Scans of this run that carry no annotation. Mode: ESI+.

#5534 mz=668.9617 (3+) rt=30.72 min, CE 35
577.542 0.10
583.541 1.00
655.098 0.10
657.670 0.19
697.919 0.20
743.748 0.10
748.057 0.22
809.937 0.10
865.919 0.13
874.598 0.78
928.015 0.14
928.636 0.17
1858.662 0.11
1971.372 0.24

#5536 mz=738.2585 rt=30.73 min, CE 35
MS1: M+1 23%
332.007 0.05
407.346 0.05
424.176 0.04
460.032 0.05
571.133 0.06
585.554 0.05
589.207 1.00
608.975 0.05
637.234 0.07
702.573 0.05
705.418 0.05
720.214 0.26
724.526 0.06
728.555 0.06

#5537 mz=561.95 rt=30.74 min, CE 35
227.056 0.10
308.188 0.08
316.052 0.11
326.029 0.15
343.962 0.16
447.832 0.66
480.103 0.09
485.657 0.35
505.603 0.08
514.368 0.14
533.437 0.15
544.508 0.09
549.577 0.21
550.199 1.00

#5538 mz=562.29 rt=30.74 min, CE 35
326.158 0.15
447.699 0.53
480.983 0.11
486.041 0.23
503.613 0.12
504.866 0.09
514.660 0.42
534.503 0.12
539.979 0.16
541.604 0.13
548.512 0.11
550.279 1.00
551.695 0.08
552.745 0.20

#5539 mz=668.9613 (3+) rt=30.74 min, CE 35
583.561 1.00
625.678 0.10
627.832 0.12
698.095 0.10
743.637 0.10
747.883 0.13
777.223 0.10
809.989 0.12
874.750 0.75
928.233 0.14
1884.596 0.11
1968.948 0.12
1973.104 0.10
1997.293 0.19

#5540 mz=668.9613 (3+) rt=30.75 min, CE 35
583.559 1.00
625.846 0.19
657.690 0.22
762.212 0.15
777.531 0.30
810.261 0.19
874.692 0.39
928.101 0.30
1904.613 0.40
1911.070 0.28
1921.022 0.29
1942.847 0.35
1952.377 0.17
1977.841 0.28

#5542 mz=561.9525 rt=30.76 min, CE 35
326.079 0.15
343.995 0.15
415.095 0.12
447.829 0.54
480.507 0.31
485.828 0.38
490.425 0.12
531.346 0.11
532.937 0.08
541.497 0.12
549.251 0.09
550.214 1.00
552.400 0.21
553.189 0.11

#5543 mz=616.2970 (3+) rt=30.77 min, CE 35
556.208 0.14
579.272 0.14
585.612 0.19
591.515 0.98
598.793 0.16
604.625 0.23
607.006 0.14
657.153 0.22
712.506 0.18
727.249 0.14
786.542 0.53
842.978 1.00
843.587 0.68
1784.533 0.19

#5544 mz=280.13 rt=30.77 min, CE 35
166.058 0.03
206.047 0.06
234.082 0.08
245.056 0.07
246.147 0.04
262.219 0.88
263.034 1.00

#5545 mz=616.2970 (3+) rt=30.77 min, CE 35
548.515 0.11
562.471 0.30
582.215 0.17
591.499 0.54
596.588 0.12
603.225 0.13
607.115 0.22
608.263 0.16
662.507 0.14
707.494 0.14
786.718 0.37
843.166 1.00
843.991 0.12
1826.922 0.24

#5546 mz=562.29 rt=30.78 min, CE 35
226.817 0.12
326.230 0.09
344.123 0.14
383.223 0.07
447.934 0.44
480.545 0.13
486.082 0.37
514.522 0.08
535.367 0.08
541.400 0.21
543.752 0.09
550.297 1.00
553.011 0.12
553.838 0.08

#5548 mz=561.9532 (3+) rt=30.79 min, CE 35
326.034 0.03
447.812 0.12
486.112 0.04
514.431 0.07
518.679 0.04
550.104 0.13
550.739 0.15
552.238 0.04
553.622 0.05
598.721 0.05
661.995 0.04
671.190 1.00
672.190 0.14
740.596 0.04

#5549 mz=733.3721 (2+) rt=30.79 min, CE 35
339.283 0.10
464.241 0.20
481.378 0.08
664.729 0.08
690.100 0.09
698.875 0.17
710.052 0.12
716.433 0.16
985.632 1.00
986.622 0.37
1099.653 0.53
1100.777 0.24
1194.706 0.08
1198.726 0.10

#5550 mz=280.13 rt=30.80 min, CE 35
166.038 0.05
206.144 0.05
234.146 0.05
245.018 0.08
262.113 0.61
263.121 1.00

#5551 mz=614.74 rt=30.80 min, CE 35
464.726 0.22
498.362 0.28
538.887 0.76
569.323 0.25
578.324 0.24
583.073 0.50
583.755 0.21
585.892 1.00
593.852 0.32
596.192 0.35
597.344 0.79
605.511 0.22
606.176 0.16
612.759 0.27

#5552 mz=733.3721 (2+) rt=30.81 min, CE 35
365.218 0.09
481.360 0.08
704.056 0.11
715.175 0.09
716.456 0.15
724.382 0.11
725.179 0.08
835.412 0.12
866.763 0.12
977.791 0.08
985.551 1.00
986.556 0.51
1099.635 0.66
1100.568 0.27

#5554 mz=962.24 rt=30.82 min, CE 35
710.853 0.24
751.215 0.38
804.696 0.27
844.779 0.46
845.738 0.28
888.920 0.28
916.789 0.42
920.931 0.64
934.914 0.27
943.626 1.00
944.549 0.32
946.547 0.44
950.249 0.30
953.189 0.24

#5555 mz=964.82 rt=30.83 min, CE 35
712.980 0.31
770.907 0.42
784.145 0.31
841.330 0.44
846.315 0.29
862.324 0.52
871.534 0.41
875.820 0.44
877.790 0.30
911.575 0.37
931.403 1.00
942.151 0.89
946.372 0.72
949.888 0.28

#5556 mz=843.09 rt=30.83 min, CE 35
574.428 0.10
662.201 0.11
671.256 1.00
672.015 0.09
719.406 0.14
781.828 0.10
796.202 0.11
798.205 0.15
802.130 0.11
811.849 0.10
819.681 0.10
823.823 0.10
824.935 0.17
827.496 0.12

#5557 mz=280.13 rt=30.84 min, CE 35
204.945 0.06
206.198 0.04
234.150 0.04
245.015 0.07
262.090 0.54
263.089 1.00

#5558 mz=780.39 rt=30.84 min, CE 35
243.032 0.06
332.327 0.10
437.234 1.00
531.032 0.06
671.491 0.07
675.269 0.14
688.535 0.06
735.736 0.14
736.814 0.12
744.336 0.08
747.220 0.13
762.419 0.56
768.142 0.12
772.431 0.08

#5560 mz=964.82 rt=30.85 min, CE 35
641.302 0.55
673.573 0.49
696.575 0.48
794.352 0.51
881.864 0.53
890.045 0.93
897.481 0.63
907.632 0.34
914.153 1.00
924.052 0.84
940.153 0.51
941.503 0.53
944.775 0.28
947.411 0.96

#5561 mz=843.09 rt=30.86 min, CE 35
603.151 0.19
647.927 0.20
671.329 1.00
671.948 0.19
727.678 0.19
745.803 0.20
751.434 0.30
795.319 0.36
817.935 0.58
819.366 0.25
820.904 0.33
822.565 0.25
825.475 0.46
827.234 0.44

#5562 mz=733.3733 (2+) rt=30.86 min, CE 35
688.697 0.10
700.655 0.08
703.922 0.11
707.399 0.12
716.257 0.12
774.155 0.09
839.290 0.09
865.141 0.08
890.454 0.08
967.576 0.10
985.560 1.00
986.559 0.29
1099.588 0.57
1100.643 0.26

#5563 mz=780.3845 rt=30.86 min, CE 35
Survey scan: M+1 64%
437.338 1.00
670.305 0.12
675.422 0.12
730.069 0.06
736.847 0.06
737.959 0.06
743.120 0.06
744.528 0.09
747.111 0.06
760.847 0.09
762.418 0.37
767.204 0.06
768.351 0.16
769.909 0.09

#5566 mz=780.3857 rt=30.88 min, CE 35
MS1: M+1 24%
419.235 0.07
437.346 1.00
536.149 0.08
657.702 0.09
697.244 0.08
705.354 0.07
716.444 0.09
732.231 0.07
737.409 0.10
738.388 0.13
740.066 0.07
760.722 0.07
762.429 0.45
771.266 0.07

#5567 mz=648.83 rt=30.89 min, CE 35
564.011 1.00
571.724 0.04
619.019 0.04
622.530 0.11
636.910 0.03
639.756 0.03

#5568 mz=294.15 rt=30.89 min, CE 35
185.117 0.04
203.043 0.08
219.105 0.09
231.015 1.00
276.305 0.17
277.250 0.05
285.163 0.64

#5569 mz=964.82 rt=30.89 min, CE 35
701.652 0.23
713.544 0.25
832.537 0.37
835.961 1.00
845.731 0.34
864.533 0.24
866.285 0.47
867.796 0.80
872.339 0.75
924.010 0.60
942.489 0.44
945.331 0.69
946.299 0.56
952.241 0.94

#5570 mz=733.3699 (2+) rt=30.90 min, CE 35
436.216 0.20
464.091 0.16
595.372 0.16
691.559 0.22
713.765 0.22
724.440 0.40
849.926 0.16
850.536 0.19
888.475 0.17
950.154 0.17
985.588 1.00
986.804 0.18
987.722 0.32
1099.649 0.62

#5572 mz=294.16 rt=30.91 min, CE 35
203.078 0.11
219.013 0.12
231.025 1.00
236.827 0.06
276.207 0.13
276.893 0.11
285.170 0.51

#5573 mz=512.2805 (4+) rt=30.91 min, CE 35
479.864 0.98
486.361 0.15
558.616 0.75
602.464 0.81
603.314 0.14
623.068 0.28
645.349 0.45
661.793 0.15
1946.222 0.28
1965.031 0.31
1970.028 0.15
1971.456 0.60
1977.979 1.00
1982.180 0.32

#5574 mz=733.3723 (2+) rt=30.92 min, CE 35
493.575 0.21
531.069 0.26
690.385 0.25
695.589 0.27
703.823 0.32
713.205 0.19
714.009 0.51
716.113 0.20
824.483 0.27
937.922 0.35
985.572 1.00
986.799 0.17
1099.728 0.43
1100.764 0.39

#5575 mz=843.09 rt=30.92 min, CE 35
565.434 0.32
575.111 0.34
593.232 0.33
662.377 0.69
670.938 1.00
671.649 0.51
742.716 0.36
780.163 0.28
785.348 0.53
807.704 0.37
812.313 0.28
826.384 0.67
829.335 0.41
830.302 0.37

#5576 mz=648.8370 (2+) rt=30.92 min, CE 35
478.437 0.04
509.485 0.04
563.856 1.00
564.584 0.23
587.736 0.04
619.757 0.12
620.561 0.06
638.365 0.04
721.839 0.05
737.523 0.05
756.067 0.04
779.297 0.06
785.685 0.04
906.953 0.04

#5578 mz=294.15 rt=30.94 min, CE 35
184.982 0.05
203.072 0.07
218.974 0.13
231.011 1.00
237.196 0.04
276.324 0.18
277.267 0.06
285.246 0.42

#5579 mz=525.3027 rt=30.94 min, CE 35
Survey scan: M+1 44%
266.274 0.12
351.197 0.24
357.339 0.86
379.294 1.00
454.232 0.66
469.138 0.37
489.408 0.15
501.466 0.15
505.503 0.15
506.846 0.18
507.475 0.21
508.380 0.16
509.992 0.15
513.135 0.16

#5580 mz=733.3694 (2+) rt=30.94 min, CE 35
364.852 0.10
464.354 0.26
481.217 0.10
715.055 0.12
716.257 0.12
722.066 0.10
724.350 0.12
759.318 0.10
858.656 0.09
985.640 1.00
986.666 0.61
987.617 0.11
1099.596 0.50
1100.664 0.37

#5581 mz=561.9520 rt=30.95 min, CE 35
227.031 0.14
326.115 0.20
344.064 0.18
447.752 0.50
473.803 0.13
500.848 0.19
509.898 0.37
514.496 0.33
541.425 0.17
544.732 0.12
545.686 0.13
550.288 1.00
551.066 0.32
553.488 0.33

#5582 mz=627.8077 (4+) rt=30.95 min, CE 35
578.398 0.06
585.505 1.00
733.179 0.04
742.866 0.05
760.780 0.09
780.453 0.18
1835.356 0.14
1892.433 0.05
1915.370 0.08
1956.948 0.04
1981.632 0.06
1984.634 0.07
1986.382 0.13
1996.738 0.12

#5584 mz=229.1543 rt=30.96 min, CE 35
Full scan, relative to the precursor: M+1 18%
69.939 0.05
115.924 1.00
183.100 0.04

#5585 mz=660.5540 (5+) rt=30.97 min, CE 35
583.220 0.06
614.851 0.10
627.879 0.07
640.829 0.12
650.075 0.07
768.294 0.08
780.283 0.07
1949.662 0.19
1954.551 0.12
1961.755 0.13
1971.607 1.00
1979.844 0.15
1981.595 0.42
1985.872 0.06

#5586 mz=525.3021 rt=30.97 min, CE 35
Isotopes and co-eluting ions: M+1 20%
266.169 0.19
351.310 0.30
357.268 0.72
379.205 1.00
452.436 0.11
454.401 0.46
493.938 0.09
495.107 0.13
501.229 0.12
502.327 0.09
507.390 0.35
508.265 0.21
509.789 0.12
516.061 0.19

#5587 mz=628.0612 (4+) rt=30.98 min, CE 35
585.603 1.00
586.588 0.04
618.725 0.04
760.704 0.04
780.483 0.16
1902.591 0.20
1948.875 0.07
1974.138 0.04
1978.204 0.14
1980.331 0.07
1984.197 0.13
1986.812 0.04
1987.751 0.08
1990.011 0.08

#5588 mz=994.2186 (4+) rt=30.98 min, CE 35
913.349 0.26
927.401 0.25
1236.289 0.22
1920.065 0.31
1933.209 0.33
1937.252 0.48
1960.758 0.46
1964.641 0.77
1966.530 0.55
1981.475 0.41
1983.281 0.38
1985.932 0.31
1995.791 1.00
1999.375 0.20

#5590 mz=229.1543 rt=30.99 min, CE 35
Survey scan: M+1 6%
69.949 0.06
85.929 0.04
115.923 1.00
183.086 0.05
211.088 0.03

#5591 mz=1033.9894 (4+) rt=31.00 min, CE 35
927.615 0.36
994.407 0.31
1204.127 0.21
1236.339 0.80
1237.060 0.30
1255.374 0.65
1912.825 0.25
1934.413 0.30
1953.001 1.00
1968.268 0.98
1980.453 0.55
1989.324 0.32
1991.743 0.33
1996.827 0.32

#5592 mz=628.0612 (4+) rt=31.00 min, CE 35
385.453 0.05
585.600 1.00
586.546 0.04
760.704 0.04
780.485 0.24
869.127 0.06
1079.269 0.04
1857.108 0.04
1963.518 0.10
1966.120 0.05
1981.132 0.06
1984.795 0.50
1992.892 0.04

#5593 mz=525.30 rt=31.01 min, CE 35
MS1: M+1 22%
266.197 0.14
351.234 0.26
357.220 0.70
379.252 1.00
410.394 0.11
454.360 0.65
479.428 0.14
487.129 0.12
501.292 0.14
502.138 0.13
507.281 0.27
513.032 0.14
514.927 0.18
515.762 0.11

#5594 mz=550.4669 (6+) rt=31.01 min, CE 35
507.245 0.34
512.579 0.70
520.868 0.50
532.904 1.00
587.150 0.27
614.822 0.95
628.144 0.42
640.615 0.33
724.086 0.33
801.956 0.33
1925.611 0.41
1927.391 0.27
1973.737 0.42
1996.943 0.42

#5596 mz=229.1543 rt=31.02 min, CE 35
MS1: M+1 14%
69.901 0.05
86.057 0.03
115.930 1.00

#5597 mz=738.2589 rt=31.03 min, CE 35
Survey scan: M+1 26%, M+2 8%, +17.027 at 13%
552.182 0.08
572.205 0.12
589.156 0.29
590.347 1.00
592.336 0.08
610.278 0.14
665.064 0.11
688.610 0.08
703.394 0.10
706.742 0.07
721.143 0.54
722.139 0.08
724.436 0.09
727.857 0.09

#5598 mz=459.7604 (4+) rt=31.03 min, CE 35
451.176 0.03
531.142 0.08
559.626 0.04
562.987 0.12
568.925 1.00

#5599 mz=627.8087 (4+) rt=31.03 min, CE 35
385.310 0.05
585.603 1.00
723.668 0.04
742.524 0.05
760.491 0.04
780.503 0.25
869.240 0.05
1079.386 0.04
1922.682 0.06
1945.502 0.28
1954.354 0.06
1980.383 0.04
1986.141 0.07
1990.207 0.04

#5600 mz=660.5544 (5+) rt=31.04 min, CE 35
611.389 0.27
614.832 0.59
624.554 0.48
640.873 0.99
1808.387 0.38
1854.998 0.66
1911.261 0.58
1961.314 0.65
1969.334 0.75
1972.980 0.67
1977.069 0.73
1980.337 0.37
1982.758 1.00
1994.296 0.45

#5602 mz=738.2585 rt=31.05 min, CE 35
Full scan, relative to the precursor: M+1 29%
461.215 0.11
572.335 0.11
589.062 0.25
590.269 1.00
610.259 0.15
642.826 0.09
688.082 0.09
696.187 0.14
701.154 0.09
703.416 0.16
704.620 0.12
705.805 0.09
713.948 0.09
721.177 0.57

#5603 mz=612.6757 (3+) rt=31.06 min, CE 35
444.295 0.16
531.140 0.22
563.000 0.21
568.990 1.00
601.247 0.17
697.249 0.62
747.806 0.17
796.339 0.42
805.479 0.17
813.737 0.31
843.903 0.17
852.516 0.91
853.154 0.84
1823.630 0.17

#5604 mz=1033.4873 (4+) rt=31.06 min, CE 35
927.469 0.32
941.859 0.13
994.535 0.41
1235.937 0.20
1236.581 1.00
1254.962 0.14
1255.669 0.43
1272.610 0.09
1931.010 0.26
1951.876 0.10
1976.271 0.09
1988.825 0.11
1993.338 0.29
1998.058 0.36

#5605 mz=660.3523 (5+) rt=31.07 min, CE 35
614.792 0.18
714.783 0.11
749.452 0.11
780.439 0.10
1915.650 0.11
1916.982 0.11
1924.682 0.25
1960.827 0.18
1979.928 0.24
1984.607 0.11
1986.767 0.11
1989.991 1.00
1992.693 0.12
1996.962 0.38

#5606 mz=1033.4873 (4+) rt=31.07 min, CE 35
927.543 0.29
989.531 0.11
994.341 0.22
1147.090 0.10
1203.799 0.13
1236.323 1.00
1255.238 0.56
1881.117 0.14
1962.794 0.12
1974.404 0.62
1976.144 0.17
1989.922 0.29
1992.835 0.11
1996.190 0.80

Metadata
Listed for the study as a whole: food metagenome, blank sample
Mass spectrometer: LTQ-FT (Thermo Fisher Scientific)
This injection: organism: food metagenome; food: Pork hum
Title: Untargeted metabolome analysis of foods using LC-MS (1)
